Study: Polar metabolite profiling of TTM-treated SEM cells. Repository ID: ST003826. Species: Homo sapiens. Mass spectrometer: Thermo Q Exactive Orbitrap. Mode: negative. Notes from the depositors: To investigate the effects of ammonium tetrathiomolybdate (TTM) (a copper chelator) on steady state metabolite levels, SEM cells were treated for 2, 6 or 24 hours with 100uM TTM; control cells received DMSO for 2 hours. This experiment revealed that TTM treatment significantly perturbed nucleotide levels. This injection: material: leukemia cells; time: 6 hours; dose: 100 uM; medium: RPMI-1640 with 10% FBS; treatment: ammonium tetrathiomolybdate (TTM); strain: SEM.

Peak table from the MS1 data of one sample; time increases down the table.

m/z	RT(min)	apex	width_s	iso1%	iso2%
129.055	2.30	1.3e6	46	-	-
125.987	2.30	1.2e6	12	-	-
169.087	2.30	5.2e5	47	-	-
243.087	2.30	3.6e5	46	-	-
199.009	2.30	3.3e5	12	-	-
148.987	2.30	3.0e5	12	-	-
623.980	2.30	2.8e5	8	-	-
526.164	2.30	2.5e5	12	-	-
149.993	2.30	2.4e5	8	-	-
239.055	2.31	1.9e6	16	15	-
257.981	2.31	9.8e5	6	-	-
197.012	2.31	5.9e5	6	-	-
334.050	2.31	4.6e5	15	-	-
155.071	2.31	4.4e5	17	-	-
320.034	2.31	3.0e5	23	-	-
246.034	2.33	6.6e5	15	-	-
167.048	2.33	4.1e5	13	-	-
152.035	2.35	1.2e6	16	-	-
106.041	2.35	1.0e6	5	-	-
140.035	2.35	5.4e5	45	-	-
482.348	2.37	3.1e5	59	-	-
222.977	2.37	2.2e5	19	-	-
116.907	2.39	9.6e5	13	-	-
118.904	2.39	8.7e5	13	-	-
185.081	2.39	7.2e5	23	-	-
225.076	2.39	5.6e5	29	-	-
120.901	2.39	3.6e5	12	-	-
160.896	2.39	3.1e5	19	-	-
124.002	2.39	2.7e5	23	-	-
151.040	2.41	8.6e5	46	-	-
172.025	2.41	3.7e5	15	-	-
162.894	2.41	3.5e5	12	-	-
178.984	2.43	5.8e5	19	-	-
369.046	2.43	2.7e5	22	-	-
325.165	2.43	2.2e5	42	-	-
169.014	2.45	9.6e5	46	-	-
242.066	2.45	6.4e5	16	-	-
322.907	2.45	3.6e5	44	-	-
131.071	2.47	9.6e5	15	-	-
195.066	2.47	3.7e5	16	-	-
180.996	2.47	3.2e5	65	-	-
223.979	2.47	2.2e5	45	-	-
192.066	2.51	9.1e5	23	-	-
148.988	2.51	3.1e5	29	-	-
91.022	2.53	1.9e6	43	-	-
240.051	2.53	1.5e6	42	-	-
454.317	2.53	1.3e6	53	29	-
181.991	2.53	4.0e5	68	-	-
129.019	2.55	1.1e6	15	-	-
198.012	2.55	2.4e5	23	-	-
196.033	2.55	2.2e5	22	-	-
261.936	2.57	1.2e6	13	-	-
396.947	2.57	1.0e6	42	-	-
215.019	2.57	9.4e5	21	-	-
364.060	2.57	8.9e5	21	19	-
126.011	2.57	7.9e5	13	-	-
172.991	2.57	2.9e5	19	-	-
508.012	2.57	2.8e5	13	-	-
128.010	2.57	2.4e5	62	-	-
186.040	2.59	5.8e5	15	-	-
139.023	2.59	3.4e5	34	-	-
220.018	2.62	2.2e6	74	14	7
83.014	2.62	1.4e6	16	-	-
106.041	2.62	9.2e5	7	-	-
284.023	2.62	4.4e5	13	-	-
154.947	2.62	2.9e5	39	-	-
241.054	2.62	2.3e5	38	-	-
264.051	2.62	2.3e5	39	-	-
145.051	2.62	2.3e5	10	-	-
182.009	2.64	1.1e6	104	-	-
196.025	2.64	9.0e5	52	-	-
245.066	2.64	8.9e5	20	-	-
223.024	2.64	7.1e5	25	-	-
179.988	2.64	4.9e5	65	-	-
327.035	2.64	4.8e5	27	-	-
258.920	2.64	4.7e5	46	-	-
208.025	2.64	4.0e5	58	-	-
449.969	2.64	3.5e5	50	-	-
213.076	2.64	2.6e5	46	-	-
209.009	2.66	3.2e6	14	10	-
172.958	2.66	1.1e6	43	-	-
407.001	2.66	1.0e6	16	-	-
165.992	2.66	6.8e5	78	-	-
207.029	2.66	6.6e5	17	-	-
180.030	2.66	4.3e5	60	-	-
147.056	2.68	2.1e6	13	8	-
136.040	2.68	7.7e5	36	-	-
219.041	2.68	5.7e5	15	-	-
225.003	2.68	3.6e5	14	-	-
146.024	2.68	2.3e5	79	-	-
427.289	2.68	2.2e5	45	-	-
239.019	2.70	1.0e6	15	-	-
307.959	2.70	2.8e5	35	-	-
241.035	2.72	1.8e6	16	13	-
397.947	2.72	3.9e5	24	-	-
185.009	2.74	2.8e5	12	-	-
408.004	2.74	2.3e5	15	-	-
194.045	2.76	2.1e6	15	10	-
136.994	2.76	2.0e6	66	-	-
211.024	2.76	8.0e5	29	-	-
190.054	2.76	7.3e5	14	-	-
468.952	2.76	7.2e5	24	-	-
105.019	2.76	6.5e5	47	-	-
252.051	2.76	3.7e5	31	-	-
415.006	2.76	3.4e5	12	-	-
138.056	2.76	2.7e5	21	-	-
418.034	2.76	2.7e5	13	-	-
254.030	2.76	2.3e5	27	-	-
178.014	2.76	2.2e5	20	-	-
166.054	2.78	2.9e6	149	-	-
161.989	2.78	2.5e6	75	-	-
270.061	2.78	2.4e6	29	16	-
255.050	2.78	1.5e6	16	14	-
359.001	2.78	1.1e6	14	-	-
313.056	2.78	9.4e5	33	-	-
225.040	2.78	9.4e5	44	-	-
261.061	2.78	8.9e5	21	-	-
226.072	2.78	8.6e5	28	-	-
297.025	2.78	6.5e5	17	-	-
389.008	2.78	6.3e5	15	-	-
224.020	2.78	5.8e5	32	-	-
289.056	2.78	4.0e5	39	-	-
197.045	2.78	3.1e5	33	-	-
412.027	2.78	2.9e5	20	-	-
277.056	2.78	2.9e5	43	-	-
742.953	2.78	2.7e5	21	-	-
213.004	2.78	2.7e5	15	-	-
206.046	2.78	2.5e5	36	-	-
208.061	2.78	2.4e5	37	-	-
235.024	2.78	2.3e5	29	-	-
127.985	2.78	2.3e5	22	-	-
160.897	2.78	2.2e5	9	-	-
182.045	2.80	3.0e6	16	11	-
154.998	2.80	2.0e6	14	8	-
157.014	2.80	7.8e5	14	-	-
224.056	2.80	5.1e5	79	-	-
159.030	2.80	2.2e5	16	-	-
201.040	2.82	4.4e5	40	-	-
199.061	2.82	2.8e5	60	-	-
220.146	2.82	2.2e5	28	-	-
165.019	2.84	2.4e6	20	11	-
350.045	2.84	1.1e6	21	-	-
353.049	2.84	8.7e5	15	21	-
113.024	2.84	7.1e5	22	-	-
126.019	2.84	4.9e5	15	-	-
253.035	2.84	4.9e5	44	-	-
582.990	2.84	4.4e5	16	-	-
267.050	2.84	4.3e5	24	-	-
238.035	2.84	4.2e5	47	-	-
198.954	2.84	3.8e5	46	-	-
322.049	2.84	3.0e5	14	-	-
214.035	2.84	2.7e5	15	-	-
149.035	2.84	2.7e5	41	-	-
327.072	2.84	2.5e5	32	-	-
150.019	2.84	2.3e5	21	-	-
199.024	2.86	1.8e6	20	13	-
189.040	2.86	1.8e6	15	-	-
254.066	2.86	1.4e6	17	9	-
229.035	2.86	1.2e6	17	-	-
178.051	2.86	9.5e5	24	-	-
490.880	2.86	8.2e5	49	-	-
453.024	2.86	8.0e5	12	-	-
111.008	2.86	7.0e5	15	-	-
192.030	2.86	6.9e5	17	-	-
141.019	2.86	5.8e5	25	-	-
210.077	2.86	4.9e5	15	-	-
108.045	2.86	4.0e5	29	-	-
149.993	2.86	4.0e5	43	-	-
151.997	2.86	3.9e5	52	-	-
269.066	2.86	3.2e5	37	-	-
325.056	2.86	2.5e5	47	-	-
324.072	2.86	2.2e5	15	-	-
212.056	2.87	6.7e5	32	-	-
127.040	2.87	5.1e5	35	-	-
181.014	2.87	4.6e5	15	-	-
106.041	2.89	1.4e6	3	-	-
198.040	2.89	1.1e6	17	-	-
82.030	2.89	5.6e5	14	-	-
328.013	2.89	3.3e5	23	-	-
265.046	2.89	3.1e5	18	-	-
226.035	2.91	1.4e6	18	14	-
154.051	2.91	8.2e5	25	-	-
110.024	2.91	5.4e5	16	-	-
311.040	2.91	3.6e5	43	-	-
310.002	2.91	2.9e5	18	-	-
257.066	2.91	2.8e5	29	-	-
122.007	2.93	3.7e6	5	-	-
210.040	2.93	1.3e6	60	-	-
196.061	2.93	1.0e6	23	-	-
426.285	2.93	9.1e5	44	-	-
222.040	2.93	8.3e5	22	-	-
202.035	2.93	7.9e5	10	-	-
137.024	2.93	7.2e5	20	-	-
329.051	2.93	7.0e5	52	-	-
297.061	2.93	6.0e5	37	-	-
458.942	2.93	5.0e5	21	-	-
237.040	2.93	4.0e5	50	-	-
343.067	2.93	4.0e5	36	-	-
260.049	2.93	3.1e5	23	-	-
284.077	2.93	3.0e5	21	-	-
